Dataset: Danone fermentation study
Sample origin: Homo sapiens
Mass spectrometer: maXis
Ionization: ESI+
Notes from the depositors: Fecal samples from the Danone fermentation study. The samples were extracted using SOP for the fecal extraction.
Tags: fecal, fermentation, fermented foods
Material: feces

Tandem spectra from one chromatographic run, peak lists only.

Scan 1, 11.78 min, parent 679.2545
337.1064 47
338.0862 11
365.1373 100
365.8817 9
366.1345 19
366.9500 8
367.1381 13
367.9178 10
428.2519 10
503.7270 7
520.8106 7
560.7999 8
656.8939 8
657.8905 7

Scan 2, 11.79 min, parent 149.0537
77.0388 20
89.9607 8
95.0475 9
105.0335 100
122.0230 7
125.0555 11
130.0085 9
135.1058 31
138.9862 12

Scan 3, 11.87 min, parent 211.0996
95.0854 8
105.0164 10
105.0329 27
133.0194 7
149.0616 100
161.0108 5
182.9966 11
188.9283 16
195.1212 9

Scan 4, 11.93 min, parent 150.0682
77.0409 10
90.9778 11
91.1215 11
92.9587 10
104.0019 8
105.0334 100
106.0361 24
119.0741 11
122.0143 9
126.9708 18
134.0947 12
135.1049 50
139.0473 13
140.9495 11

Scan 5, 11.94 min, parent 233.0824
105.0352 59
136.9530 63
160.9896 69
171.9806 39
188.9257 43
197.0145 100
200.9327 39
209.0592 57
210.1511 59
211.9401 41
214.9144 47
217.9539 53
218.0732 53
228.9631 49

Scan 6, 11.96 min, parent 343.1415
91.0552 4
105.0330 23
163.0753 100
164.0767 11
190.9504 4
203.9595 5
213.1697 5
290.9030 4
293.0869 4
307.9001 4
314.0477 3
315.8764 3
327.1997 5
332.9196 5

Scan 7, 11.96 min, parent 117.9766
76.9325 96
89.9391 100
105.0133 92

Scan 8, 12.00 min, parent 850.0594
85.9559 15
239.9452 10
359.9435 9
440.0117 8
563.9631 7
676.0069 13
746.6647 9
775.8674 7
808.0007 100
809.0013 13
809.9631 7
822.2756 8
823.1494 7
850.0552 41

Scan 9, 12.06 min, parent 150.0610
105.0338 90
113.9644 21
120.0771 39
126.9733 18
132.0052 20
135.0992 55
136.1072 15
150.0630 100

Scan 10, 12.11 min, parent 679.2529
216.0254 9
303.1007 8
337.1033 62
338.1046 15
365.1353 100
365.9652 9
366.1438 18
393.1295 9
410.9305 9
472.1474 10
552.5120 12
601.9199 7
626.4102 9
670.1348 9

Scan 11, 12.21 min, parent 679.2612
163.0724 6
192.9580 9
261.0996 6
314.9252 7
337.1054 63
365.0929 14
365.1344 100
366.1457 29
368.1303 7
492.9269 6
496.9343 7
534.7311 6
624.4243 8
637.5238 6

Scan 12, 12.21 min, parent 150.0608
77.0371 16
91.0573 21
105.0334 100
116.9632 9
123.1561 20
131.0891 11
135.1020 64
141.9517 12
145.0061 18
147.0548 18
150.0610 62

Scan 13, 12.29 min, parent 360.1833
105.0343 25
106.0325 17
149.0572 6
163.0745 100
164.0694 5
239.0074 5
292.9326 5
310.8676 6
339.0133 4
358.2194 6

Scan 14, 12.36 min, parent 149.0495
99.0009 10
105.0350 100
106.0353 24
132.0027 8
135.1056 9

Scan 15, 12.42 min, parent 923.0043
245.9368 7
247.9331 17
250.9131 7
319.9301 8
321.9294 13
453.9482 10
565.9599 18
657.9684 8
675.9810 8
677.9784 43
678.9872 7
789.9893 54
790.9949 10
923.0121 100

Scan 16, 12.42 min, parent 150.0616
105.0322 100
123.1634 7
131.9994 8
135.0792 12
135.1047 31

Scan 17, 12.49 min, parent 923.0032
185.9523 6
229.9220 7
247.9309 17
250.9106 9
321.9268 16
433.9414 11
453.9494 7
545.9547 11
565.9630 24
677.9742 42
678.9879 6
789.9896 67
790.9863 13
923.0157 100

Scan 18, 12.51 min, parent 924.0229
247.9315 3
565.9607 4
677.9766 8
789.9921 10
922.0092 100

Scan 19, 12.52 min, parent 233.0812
84.9598 56
105.0332 78
125.0589 78
142.9544 83
154.9438 94
163.0235 69
178.9952 78
197.0065 92
215.0285 100
217.1508 61
222.1121 89

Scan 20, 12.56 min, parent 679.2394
197.0061 5
233.0721 8
294.9590 5
308.8648 9
337.1046 38
338.1057 5
365.1327 100
366.1394 16
367.1510 7
404.9820 6
452.2343 9
557.9011 8
594.5433 6
612.8647 6

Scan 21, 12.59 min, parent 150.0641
105.0317 100
106.0386 15
131.9984 15
132.1444 12
135.0826 11
135.1090 24
150.0635 62

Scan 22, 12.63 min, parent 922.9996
247.9301 12
250.9134 7
299.9300 5
319.9343 6
321.9269 7
451.9483 5
453.9493 8
543.9598 6
565.9630 15
677.9765 38
678.9791 9
789.9899 51
790.9995 7
923.0123 100

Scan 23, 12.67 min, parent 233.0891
105.0341 79
150.9497 35
159.0086 26
160.9934 32
163.0348 37
179.0000 37
189.0307 41
197.0072 57
207.0583 31
208.0538 43
210.0651 35
210.9571 26
215.0226 66
228.9648 100

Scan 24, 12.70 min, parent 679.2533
257.9431 7
326.8303 5
337.1043 80
338.1125 11
339.1046 10
365.1339 100
366.1378 18
367.1228 5
367.1534 9
389.0884 5
424.0027 6
442.8936 6
491.1714 7
632.7128 6

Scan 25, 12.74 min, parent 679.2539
215.0240 4
277.9104 4
337.0565 4
337.1028 37
338.1050 5
347.8007 5
364.8881 4
365.1350 100
366.1382 19
367.1491 5
379.8744 5
393.7811 4
570.7285 3
627.7628 4

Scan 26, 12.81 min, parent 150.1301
80.9967 5
99.0052 5
105.0120 11
105.0340 31
106.0353 10
107.0410 4
116.9598 7
132.0034 12
134.0977 7
135.1034 14
144.9742 4
150.1273 100

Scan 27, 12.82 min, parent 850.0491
292.9205 6
307.0184 8
360.9401 8
509.8857 7
543.9791 8
561.9669 7
599.8970 8
630.7580 7
632.6831 8
666.7543 7
808.0054 100
809.0121 7
810.0237 6
850.0460 29

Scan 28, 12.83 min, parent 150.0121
89.0606 24
105.0338 100
106.0352 15
122.0198 15
128.0192 13
132.0025 58
132.1044 13
134.0463 20
134.0737 13
135.1031 54
142.0222 20
150.0144 32

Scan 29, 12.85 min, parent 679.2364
337.1048 55
338.1113 8
355.8727 5
365.1352 100
366.1425 46
367.1404 13
367.9362 5
383.8835 5
440.7402 5
475.1674 6
538.0270 6
543.0450 5
636.9282 6
651.0284 5

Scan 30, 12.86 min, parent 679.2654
266.9720 5
285.9393 6
337.1049 52
353.2017 5
365.1345 100
366.1443 21
366.9177 4
389.1012 5
479.2503 7
480.1970 6
505.2530 5
537.8668 5
563.8471 5
604.6978 5
